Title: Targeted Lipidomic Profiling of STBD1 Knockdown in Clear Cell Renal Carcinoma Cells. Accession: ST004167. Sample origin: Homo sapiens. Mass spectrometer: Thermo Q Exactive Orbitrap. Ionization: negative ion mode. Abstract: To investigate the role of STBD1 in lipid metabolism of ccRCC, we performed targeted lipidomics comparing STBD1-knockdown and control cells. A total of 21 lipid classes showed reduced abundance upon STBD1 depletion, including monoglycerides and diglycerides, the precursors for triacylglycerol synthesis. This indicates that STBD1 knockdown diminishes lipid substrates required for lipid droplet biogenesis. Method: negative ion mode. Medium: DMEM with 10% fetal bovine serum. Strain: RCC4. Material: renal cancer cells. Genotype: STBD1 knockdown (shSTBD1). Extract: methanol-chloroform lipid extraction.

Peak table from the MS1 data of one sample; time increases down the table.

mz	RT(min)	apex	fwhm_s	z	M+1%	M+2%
644.4623	10.78	7.7e4	7	-	-	-
1024.5411	10.78	2.1e4	11	-	-	-
226.9658	10.78	2.1e4	21	-	-	-
875.6174	10.78	1.5e4	13	-	-	-
786.5278	10.81	1.6e5	8	1	45	-
316.9480	10.81	1.3e5	13	-	-	-
854.5145	10.81	6.7e4	7	-	-	-
1492.9271	10.81	6.3e4	8	-	-	-
520.9104	10.81	4.4e4	8	-	-	-
1063.5903	10.81	3.5e4	16	-	-	-
514.8936	10.81	3.0e4	7	-	-	-
442.8944	10.81	2.4e4	8	-	-	-
859.5895	10.81	2.4e4	8	-	-	-
582.8807	10.81	2.0e4	7	-	-	-
299.2230	10.81	1.7e4	21	-	-	-
1241.5369	10.81	1.6e4	7	-	-	-
804.6137	10.84	1.5e5	13	1	44	-
306.9193	10.84	4.3e4	10	-	-	-
990.7085	10.84	3.9e4	10	-	-	-
446.9061	10.84	3.9e4	8	-	-	-
778.6002	10.84	3.9e4	8	-	-	-
588.8984	10.84	2.8e4	7	-	-	-
238.9315	10.84	2.7e4	7	-	-	-
767.6074	10.84	2.6e4	8	-	-	-
208.0975	10.84	1.3e4	7	-	-	-
894.6294	10.86	8.2e4	6	-	-	-
956.5205	10.86	3.5e4	15	-	-	-
200.9396	10.86	2.2e4	19	-	-	-
914.6034	10.89	9.4e4	6	-	-	-
888.5351	10.89	7.1e4	10	1	37	-
421.2267	10.89	4.2e4	16	-	-	-
662.5736	10.89	3.8e4	10	-	-	-
1071.4569	10.89	3.1e4	11	-	-	-
1365.9759	10.89	2.1e4	38	-	-	-
237.1080	10.89	1.9e4	21	-	-	-
830.6291	10.89	1.8e4	21	-	-	-
315.8331	10.89	1.6e4	11	-	-	-
884.6384	10.92	1.1e5	16	1	57	21
1580.0864	10.92	1.1e5	8	1	86	49
626.5292	10.92	1.0e5	8	-	-	-
1516.1299	10.92	7.5e4	5	1	75	-
1010.4870	10.92	7.4e4	13	1	63	-
1289.8467	10.92	7.0e4	6	1	46	-
844.4807	10.92	6.7e4	8	1	54	-
828.5185	10.92	6.6e4	11	-	-	-
896.5079	10.92	6.3e4	8	-	-	-
474.2863	10.92	5.3e4	18	-	-	-
1532.1626	10.92	5.0e4	11	1	136	76
858.5357	10.92	3.9e4	10	-	-	-
1600.1506	10.92	3.9e4	8	1	93	-
1146.4642	10.92	2.7e4	11	-	-	-
935.4842	10.92	2.5e4	6	-	-	-
833.5691	10.92	2.1e4	11	-	-	-
341.2698	10.92	2.1e4	28	-	-	-
257.2122	10.92	2.1e4	75	-	-	-
227.0923	10.92	2.0e4	42	-	-	-
339.2005	10.92	1.9e4	26	-	-	-
249.1493	10.92	1.6e4	15	-	-	-
942.5009	10.94	1.5e5	10	1	39	-
782.5705	10.94	1.2e5	8	1	49	-
906.5471	10.94	1.1e5	18	1	42	15
743.5543	10.94	1.1e5	6	-	-	-
938.4889	10.94	9.6e4	15	1	63	61
1003.4693	10.94	7.5e4	8	1	54	-
842.5293	10.94	7.4e4	10	1	62	-
897.5198	10.94	6.2e4	11	1	43	-
653.5485	10.94	6.1e4	8	-	-	-
864.5115	10.94	6.0e4	10	-	-	-
1648.0723	10.94	5.9e4	8	1	105	54
1538.1137	10.94	4.4e4	6	1	89	-
889.4785	10.94	3.8e4	8	-	-	-
248.9853	10.94	3.8e4	36	-	-	-
807.5526	10.94	3.2e4	13	1	54	-
281.2491	10.94	3.0e4	10	-	-	-
766.5750	10.94	2.3e4	8	-	-	-
952.6282	10.94	2.3e4	15	-	-	-
225.1129	10.94	2.3e4	34	-	-	-
684.7547	10.94	2.3e4	6	-	-	-
887.4894	10.94	2.2e4	10	-	-	-
485.3484	10.94	2.1e4	26	-	-	-
257.8192	10.94	1.9e4	25	-	-	-
373.2235	10.94	1.7e4	67	-	-	-
205.9880	10.94	1.5e4	16	-	-	-
870.5019	10.97	1.5e5	13	1	67	57
794.5717	10.97	1.1e5	8	1	65	-
1002.7102	10.97	9.2e4	6	1	58	-
1084.4920	10.97	9.0e4	13	1	60	-
782.5319	10.97	7.5e4	10	1	48	-
806.6500	10.97	6.8e4	7	1	37	-
740.5615	10.97	6.7e4	19	1	52	-
831.6612	10.97	5.7e4	13	-	-	-
1006.4768	10.97	5.4e4	13	1	66	45
974.5344	10.97	4.8e4	34	1	55	-
926.5232	10.97	4.5e4	11	1	81	-
965.5069	10.97	3.6e4	18	-	-	-
964.4950	10.97	3.4e4	15	-	-	-
1033.4913	10.97	2.7e4	15	-	-	-
1153.4838	10.97	2.4e4	18	-	-	-
1220.4648	10.97	2.1e4	7	-	-	-
379.2688	10.97	1.9e4	134	-	-	-
869.6479	11.00	1.5e5	7	1	41	-
920.6442	11.00	1.2e5	8	-	-	-
1399.8040	11.00	9.9e4	7	1	83	-
966.6335	11.00	5.3e4	5	1	78	-
1078.4750	11.00	4.4e4	10	1	65	-
805.6489	11.00	4.1e4	10	-	-	-
850.5193	11.00	4.0e4	13	-	-	-
862.5594	11.00	3.9e4	7	-	-	-
888.5767	11.00	3.1e4	7	1	85	-
283.2645	11.00	3.0e4	37	-	-	-
378.1537	11.00	2.3e4	36	-	-	-
229.1807	11.00	1.5e4	57	-	-	-
267.8481	11.00	1.3e4	8	-	-	-
761.5790	11.03	4.7e4	7	-	-	-
1074.4635	11.03	3.4e4	16	-	-	-
895.6310	11.03	2.9e4	7	-	-	-
946.4979	11.03	1.7e4	20	-	-	-
231.9174	11.03	1.7e4	30	-	-	-
1110.5059	11.03	1.7e4	10	-	-	-
299.0024	11.03	1.3e4	26	-	-	-
241.1081	11.03	1.3e4	13	-	-	-
1152.4789	11.05	3.0e4	23	-	-	-
325.8624	11.05	2.1e4	30	-	-	-
1105.5612	11.05	1.8e4	15	-	-	-
241.9461	11.05	1.4e4	10	-	-	-
911.6559	11.08	3.7e4	20	1	48	-
780.5824	11.08	3.0e4	8	-	-	-
690.5447	11.08	1.7e4	8	-	-	-
299.9609	11.08	1.7e4	10	-	-	-
1026.5394	11.08	1.6e4	10	-	-	-
811.5280	11.08	1.5e4	21	-	-	-
850.8146	11.08	1.5e4	13	-	-	-
307.8519	11.08	1.3e4	10	-	-	-
675.5602	11.11	1.0e5	6	-	-	-
843.6621	11.11	8.0e4	10	1	48	18
1219.8041	11.11	7.8e4	6	1	56	-
755.5800	11.11	7.1e4	12	-	-	-
666.5296	11.11	6.4e4	6	-	-	-
693.5470	11.11	2.8e4	6	-	-	-
568.8408	11.11	1.7e4	21	-	-	-
840.7821	11.11	1.6e4	26	-	-	-
254.9169	11.11	1.4e4	23	-	-	-
315.8337	11.11	1.4e4	25	-	-	-
716.5576	11.13	1.1e5	20	1	42	-
857.6758	11.13	3.6e4	18	1	56	-
892.6441	11.13	3.1e4	18	1	59	-
784.5474	11.13	2.8e4	10	-	-	-
436.8775	11.13	2.6e4	26	-	-	-
856.6078	11.13	2.6e4	16	1	63	-
868.6448	11.13	2.1e4	37	-	-	-
444.8914	11.13	2.0e4	25	-	-	-
714.8444	11.13	1.9e4	23	-	-	-
732.5558	11.13	1.9e4	10	-	-	-
640.8403	11.13	1.5e4	25	-	-	-
743.5438	11.13	1.5e4	16	-	-	-
1043.5243	11.13	1.5e4	10	-	-	-
820.6113	11.16	4.6e4	6	1	36	-
864.5746	11.16	2.8e4	70	1	71	-
932.5625	11.16	1.9e4	16	-	-	-
217.8653	11.16	1.8e4	53	-	-	-
898.5789	11.16	1.7e4	23	-	-	-
580.8667	11.16	1.5e4	21	-	-	-
285.9088	11.16	1.4e4	11	-	-	-
644.8515	11.16	1.3e4	11	-	-	-
322.9047	11.16	1.2e4	8	-	-	-
570.8379	11.16	1.2e4	17	-	-	-
726.5363	11.19	1.6e5	7	1	51	-
919.6291	11.19	1.2e5	13	-	-	-
688.5892	11.19	1.2e5	8	1	53	-
609.5583	11.19	1.0e5	7	1	41	-
678.5611	11.19	8.7e4	13	1	53	-
646.4789	11.19	7.1e4	7	-	-	-
802.5748	11.19	6.9e4	10	1	58	-
648.4767	11.19	6.8e4	5	-	-	-
931.6762	11.19	5.9e4	7	1	54	-
599.5297	11.19	5.8e4	7	-	-	-
705.5795	11.19	5.1e4	7	-	-	-
626.5485	11.19	3.6e4	10	-	-	-
910.6549	11.19	3.3e4	26	-	-	-
914.5526	11.19	2.8e4	12	1	54	-
723.5367	11.19	2.7e4	7	-	-	-
1314.7532	11.22	1.6e5	7	1	67	27
846.6246	11.22	1.4e5	16	1	53	18
1236.7363	11.22	8.6e4	7	1	71	54
1132.7720	11.22	7.2e4	7	1	63	-
1382.7403	11.22	6.0e4	7	1	73	-
846.5644	11.22	4.9e4	17	-	-	-
1537.9177	11.22	3.6e4	7	-	-	-
1304.7242	11.22	3.6e4	7	1	83	-
638.5739	11.22	2.6e4	10	-	-	-
940.6256	11.22	2.1e4	13	1	49	-
257.9390	11.22	1.3e4	44	-	-	-
872.6389	11.24	8.2e4	13	1	53	17
820.5492	11.24	7.9e4	10	1	47	-
888.5350	11.24	4.7e4	10	-	-	-
952.5872	11.24	2.5e4	17	1	74	-
915.6135	11.24	2.3e4	21	-	-	-
322.9142	11.24	1.6e4	28	-	-	-
982.5982	11.24	1.5e4	18	-	-	-
298.8875	11.24	1.5e4	25	-	-	-
453.9265	11.24	1.3e4	25	-	-	-
859.5875	11.24	1.3e4	13	-	-	-
365.8878	11.24	1.2e4	20	-	-	-
1220.7496	11.27	1.3e5	7	1	65	-
870.6291	11.27	9.2e4	7	1	53	-
1142.7343	11.27	8.2e4	7	1	61	51
884.6002	11.27	5.9e4	17	1	56	-
896.6436	11.27	5.6e4	7	-	-	-
1020.5729	11.27	2.0e4	15	-	-	-
226.9659	11.27	1.7e4	21	-	-	-
213.0767	11.27	1.6e4	23	-	-	-
364.8778	11.27	1.5e4	31	-	-	-
498.9150	11.27	1.5e4	26	-	-	-
265.9510	11.27	1.4e4	20	-	-	-
328.1689	11.27	1.3e4	23	-	-	-
431.2596	11.27	1.2e4	17	-	-	-
1333.8341	11.30	5.8e4	7	1	81	-
894.6597	11.30	5.6e4	25	1	58	-
682.5999	11.30	4.1e4	7	-	-	-
672.5711	11.30	2.3e4	7	-	-	-
940.5657	11.33	1.1e5	10	1	62	24
1008.5539	11.33	6.8e4	10	1	46	-
945.6438	11.33	5.0e4	13	1	75	-
1076.5409	11.33	3.9e4	8	1	52	-
862.5511	11.33	3.8e4	7	-	-	-
1144.5282	11.33	2.6e4	7	-	-	-
443.8657	11.33	1.4e4	25	-	-	-
502.1383	11.33	1.3e4	35	-	-	-
1212.5151	11.33	1.2e4	7	-	-	-
205.8394	11.33	1.2e4	13	-	-	-
624.5579	11.35	8.5e4	7	-	-	-
614.5293	11.35	5.4e4	7	-	-	-
820.5864	11.35	3.7e4	8	-	-	-
641.5484	11.35	2.8e4	7	-	-	-
986.5476	11.35	2.5e4	10	-	-	-
918.5590	11.35	2.4e4	18	-	-	-
300.9025	11.35	2.1e4	23	-	-	-
512.8787	11.35	2.0e4	25	-	-	-
265.8510	11.35	1.9e4	67	-	-	-
718.8564	11.35	1.7e4	23	-	-	-
207.8363	11.35	1.5e4	7	-	-	-
432.8655	11.35	1.4e4	23	-	-	-
385.9393	11.35	1.2e4	25	-	-	-
780.5925	11.38	9.9e4	12	1	49	40
928.5875	11.38	9.3e4	17	1	50	18
996.5744	11.38	5.4e4	13	1	43	-
1064.5617	11.38	3.3e4	12	1	41	-
850.5707	11.38	2.8e4	15	1	53	97
1480.9261	11.38	2.3e4	7	-	-	-
254.9265	11.38	2.1e4	26	-	-	-
367.9069	11.38	1.9e4	53	-	-	-
537.9010	11.38	1.5e4	28	-	-	-
988.5466	11.38	1.5e4	12	-	-	-
908.6451	11.41	9.7e4	7	1	52	-
862.6550	11.41	9.1e4	8	1	71	63
857.6443	11.41	4.2e4	7	-	-	-
889.6755	11.41	2.1e4	7	-	-	-
922.6610	11.41	2.0e4	8	-	-	-
1132.5513	11.41	1.8e4	8	-	-	-
920.5609	11.41	1.7e4	21	-	-	-
1148.5332	11.41	1.4e4	12	-	-	-
990.5590	11.41	1.4e4	12	-	-	-
1054.5358	11.41	1.3e4	8	-	-	-
508.8768	11.41	1.2e4	15	-	-	-
400.9097	11.41	1.2e4	12	-	-	-
770.5324	11.44	9.8e4	8	1	39	-
838.5198	11.44	5.2e4	8	-	-	-
1022.5910	11.44	5.1e4	17	1	60	-
876.5859	11.44	4.5e4	17	1	55	-
940.6709	11.44	4.4e4	7	-	-	-
944.5726	11.44	3.5e4	13	1	66	48
809.6034	11.44	3.3e4	16	-	-	-
906.5057	11.44	2.7e4	7	-	-	-
1091.5825	11.44	2.2e4	17	-	-	-
1014.5637	11.44	1.6e4	12	-	-	-
814.6422	11.47	1.4e5	7	1	54	-
784.5865	11.47	1.2e5	10	1	46	-
846.6698	11.47	1.1e5	7	1	42	-
954.6015	11.47	1.0e5	17	1	50	-
826.5609	11.47	4.0e4	10	-	-	-
829.6065	11.47	3.3e4	7	-	-	-
837.6436	11.47	3.0e4	7	-	-	-
823.5675	11.47	2.5e4	25	-	-	-
948.5870	11.47	2.0e4	18	-	-	-
796.5866	11.49	1.3e5	8	-	-	-
854.6734	11.49	1.1e5	15	1	40	-
1220.6869	11.49	1.0e5	7	-	-	-
1033.7163	11.49	8.4e4	8	-	-	-
676.5889	11.49	5.4e4	7	-	-	-
990.4826	11.49	5.3e4	11	1	58	56
822.6023	11.49	4.7e4	18	1	44	-
666.5609	11.49	4.0e4	7	-	-	-
910.5277	11.49	3.7e4	12	-	-	-
312.2054	11.49	3.4e4	128	-	-	-
890.5520	11.49	3.3e4	24	-	-	-
248.9864	11.49	3.2e4	36	-	-	-
987.4756	11.49	2.7e4	8	-	-	-
493.2425	11.49	2.6e4	98	-	-	-
828.4872	11.49	2.4e4	10	-	-	-
894.5449	11.49	2.3e4	12	-	-	-
758.6063	11.49	2.1e4	21	-	-	-
1017.4963	11.49	2.0e4	8	-	-	-
912.4639	11.49	1.7e4	8	-	-	-
359.2079	11.49	1.7e4	49	-	-	-
1158.5634	11.49	1.6e4	16	-	-	-
1060.4698	11.49	1.6e4	8	-	-	-
1000.5093	11.52	1.5e5	12	1	47	-
1074.6836	11.52	1.2e5	8	1	71	63
854.5072	11.52	1.0e5	13	1	59	39
778.5766	11.52	9.8e4	10	1	50	-
922.4943	11.52	8.3e4	12	1	53	-
1068.4955	11.52	7.9e4	12	1	58	-
813.5406	11.52	7.8e4	11	1	47	-
926.5058	11.52	7.4e4	10	1	48	-
858.5179	11.52	6.9e4	10	-	-	-
874.5957	11.52	5.7e4	8	1	58	-
994.4926	11.52	5.0e4	12	1	47	-
1136.4833	11.52	4.4e4	12	1	52	-
880.5138	11.52	3.2e4	11	-	-	-
249.1745	11.52	3.1e4	8	-	-	-
1090.5787	11.52	2.9e4	17	-	-	-
942.5801	11.52	2.7e4	8	-	-	-
1055.4628	11.52	2.6e4	7	-	-	-
248.7741	11.52	2.6e4	8	-	-	-
766.5766	11.52	2.6e4	11	-	-	-
845.6773	11.52	2.6e4	10	-	-	-
1480.1090	11.52	2.2e4	7	-	-	-
241.9462	11.52	2.0e4	33	-	-	-
1012.5599	11.52	2.0e4	24	-	-	-
842.5425	11.52	1.9e4	10	1	76	-
958.5402	11.52	1.7e4	21	-	-	-
431.2595	11.52	1.5e4	11	-	-	-
474.3098	11.52	1.5e4	28	-	-	-
257.1394	11.52	1.4e4	43	-	-	-
944.7045	11.55	1.1e5	5	-	-	-
1126.6847	11.55	8.7e4	7	1	71	-
822.5639	11.55	5.5e4	21	-	-	-
1058.4685	11.55	4.0e4	12	-	-	-
881.5264	11.55	3.6e4	13	1	60	-
1062.4806	11.55	3.5e4	15	1	51	-
1130.4666	11.55	2.8e4	12	-	-	-
848.5140	11.55	2.6e4	10	-	-	-
1126.4562	11.55	2.2e4	10	-	-	-
213.0149	11.55	2.2e4	38	-	-	-
978.5138	11.55	2.1e4	10	-	-	-
299.9193	11.55	1.9e4	49	-	-	-
219.0871	11.55	1.6e4	20	-	-	-
865.5800	11.55	1.3e4	12	-	-	-
225.1494	11.55	1.3e4	46	-	-	-
473.2830	11.58	1.5e5	18	1	32	-
810.6008	11.58	2.9e4	28	1	50	-
1204.4723	11.58	2.5e4	12	-	-	-
220.1466	11.58	2.5e4	13	-	-	-
279.8568	11.58	2.2e4	53	-	-	-
878.5867	11.58	2.1e4	16	-	-	-
233.1545	11.58	1.9e4	54	-	-	-
429.1510	11.58	1.6e4	23	-	-	-
233.9303	11.58	1.6e4	21	-	-	-
912.6316	11.58	1.6e4	20	-	-	-
208.0647	11.58	1.6e4	11	-	-	-
656.5161	11.60	1.1e5	8	-	-	-
772.5480	11.60	8.7e4	8	1	49	-
1248.7815	11.60	8.4e4	8	1	55	-
1170.7661	11.60	6.6e4	5	1	55	-
647.4846	11.60	6.3e4	8	1	38	-
840.5360	11.60	4.3e4	8	-	-	-
1316.7703	11.60	3.4e4	6	-	-	-
690.6048	11.60	2.2e4	13	-	-	-
908.5229	11.60	2.0e4	10	-	-	-
491.3598	11.60	1.9e4	53	-	-	-
1042.7404	11.60	1.7e4	8	-	-	-
915.6349	11.63	7.4e4	10	-	-	-
674.5032	11.63	3.5e4	11	-	-	-
960.5927	11.63	2.1e4	8	-	-	-
1265.5998	11.63	2.0e4	13	-	-	-
942.6513	11.63	2.0e4	8	-	-	-
1053.6092	11.63	1.6e4	8	-	-	-
327.2179	11.63	1.5e4	18	-	-	-
1154.7784	11.66	1.1e5	8	1	70	33
756.5903	11.66	9.4e4	11	1	41	-
1061.6380	11.66	9.1e4	11	1	66	25
797.6537	11.66	6.2e4	11	1	54	-
1129.6253	11.66	5.5e4	11	1	68	-
983.6215	11.66	4.7e4	11	-	-	-
1197.6127	11.66	3.2e4	10	1	66	-
824.5768	11.66	2.3e4	26	-	-	-
917.6347	11.66	2.0e4	13	1	83	-
1187.5850	11.66	1.9e4	8	-	-	-
215.1649	11.66	1.9e4	18	-	-	-
225.1130	11.66	1.7e4	48	-	-	-
868.5979	11.66	1.6e4	13	-	-	-
1055.6225	11.66	1.5e4	7	-	-	-
200.9397	11.66	1.3e4	31	-	-	-
368.2680	11.66	1.2e4	16	-	-	-
1051.6081	11.68	3.3e4	11	-	-	-
771.6405	11.68	2.7e4	8	-	-	-
229.9203	11.68	2.5e4	120	-	-	-
815.5533	11.68	2.4e4	13	-	-	-
1119.5977	11.68	2.4e4	10	1	58	-
860.5333	11.68	2.4e4	8	-	-	-
